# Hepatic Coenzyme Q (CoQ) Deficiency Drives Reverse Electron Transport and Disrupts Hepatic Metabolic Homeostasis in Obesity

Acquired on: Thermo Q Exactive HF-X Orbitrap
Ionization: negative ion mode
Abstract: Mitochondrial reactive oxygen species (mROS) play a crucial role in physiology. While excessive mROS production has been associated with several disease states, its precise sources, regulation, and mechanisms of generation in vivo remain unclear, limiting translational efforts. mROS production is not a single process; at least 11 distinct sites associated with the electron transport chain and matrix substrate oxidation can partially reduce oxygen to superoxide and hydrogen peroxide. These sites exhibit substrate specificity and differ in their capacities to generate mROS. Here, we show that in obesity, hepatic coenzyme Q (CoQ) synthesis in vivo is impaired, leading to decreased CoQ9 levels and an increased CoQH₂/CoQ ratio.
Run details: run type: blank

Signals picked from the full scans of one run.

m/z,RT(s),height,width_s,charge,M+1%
204.971,13,7.0e4,16,-,-
138.860,14,1.5e5,21,-,-
112.923,16,1.4e5,12,-,-
76.970,16,1.2e5,14,-,-
132.982,18,1.5e5,6,-,-
322.967,18,9.1e4,255,-,-
99.006,20,1.8e5,27,-,-
112.923,20,1.4e5,11,-,-
194.906,25,2.9e5,24,-,-
121.030,25,1.4e5,8,-,-
154.947,31,1.5e5,31,-,-
116.973,34,9.2e4,83,-,-
101.061,35,2.2e5,46,-,-
103.957,35,1.9e5,51,1,4
149.945,35,1.5e5,74,-,-
76.970,35,1.4e5,40,-,-
127.897,35,9.1e4,26,-,-
204.971,35,7.4e4,56,-,-
147.020,35,6.6e4,76,-,-
114.921,35,6.6e4,15,-,-
99.006,36,1.7e5,18,-,-
121.030,46,1.4e5,19,-,-
105.955,57,7.1e4,7,-,-
99.006,61,1.8e5,21,-,-
165.041,67,1.6e6,7,1,4
166.041,67,1.6e5,7,-,-
149.010,67,1.5e5,7,-,-
250.145,67,9.6e4,6,-,-
298.943,67,8.8e4,6,-,-
313.079,68,1.0e6,9,1,4
91.022,68,3.2e5,7,-,-
314.078,68,1.7e5,9,1,8
233.155,68,9.3e4,13,-,-
239.060,71,2.1e6,10,1,6
223.028,71,7.8e5,11,1,6
240.059,71,2.9e5,10,1,5
297.047,71,2.3e5,10,1,5
112.923,71,1.6e5,23,-,-
373.045,71,1.1e5,9,1,26
224.028,71,1.0e5,13,-,-
157.872,71,6.9e4,63,-,-
87.045,71,6.0e4,43,-,-
283.264,72,3.7e6,6,1,19
365.267,72,5.8e4,5,-,-
255.233,74,2.8e6,6,1,18
299.026,74,1.5e5,10,-,-
225.062,74,1.2e5,6,-,-
241.039,74,7.0e4,7,-,-
241.217,74,6.7e4,6,-,-
227.202,75,3.1e5,6,1,15
119.017,75,2.6e5,85,-,-
76.970,77,1.6e5,7,-,-
199.171,77,9.4e4,8,-,-
299.259,77,6.9e4,4,-,-
121.030,78,1.6e5,19,-,-
171.139,78,8.7e4,13,-,-
174.993,79,1.3e6,26,1,4
116.929,79,1.3e6,26,-,-
194.906,79,4.6e5,66,-,-
256.996,79,2.4e5,137,1,8
332.982,79,1.7e5,16,-,-
132.982,79,1.5e5,74,-,-
117.929,79,1.4e5,21,-,-
158.939,79,1.2e5,8,-,-
143.916,79,8.6e4,8,-,-
398.954,79,5.9e4,16,-,-
217.003,81,2.1e7,16,1,7
374.992,81,1.1e6,13,1,12
201.026,81,5.3e5,16,1,6
220.996,81,4.7e5,16,1,7
456.995,81,2.9e5,15,1,11
235.974,81,2.4e5,19,1,9
234.976,81,2.2e5,19,1,6
414.985,81,1.5e5,15,-,-
156.991,81,1.4e5,188,-,-
158.909,81,1.2e5,7,-,-
538.998,81,7.5e4,17,-,-
532.981,81,7.5e4,12,-,-
83.025,81,6.6e4,44,-,-
202.026,81,6.6e4,16,-,-
159.887,82,1.8e5,16,-,-
119.035,82,9.3e4,271,-,-
103.040,84,7.4e4,22,-,-
161.885,84,6.8e4,13,-,-
217.062,85,6.8e4,17,-,-
130.944,85,6.2e4,15,-,-
138.860,86,4.8e5,12,-,-
115.921,86,2.1e5,15,-,-
103.957,86,1.7e5,13,-,-
127.897,86,1.0e5,41,-,-
116.918,86,9.2e4,7,-,-
202.988,86,5.9e4,16,-,-
134.866,88,1.1e7,18,-,-
132.868,88,1.0e7,18,-,-
136.863,88,4.1e6,17,-,-
299.006,88,1.3e6,19,1,8
156.912,88,1.2e6,23,1,2
172.958,88,8.1e5,85,-,-
112.923,88,6.8e5,21,1,1
381.009,88,3.3e5,22,-,-
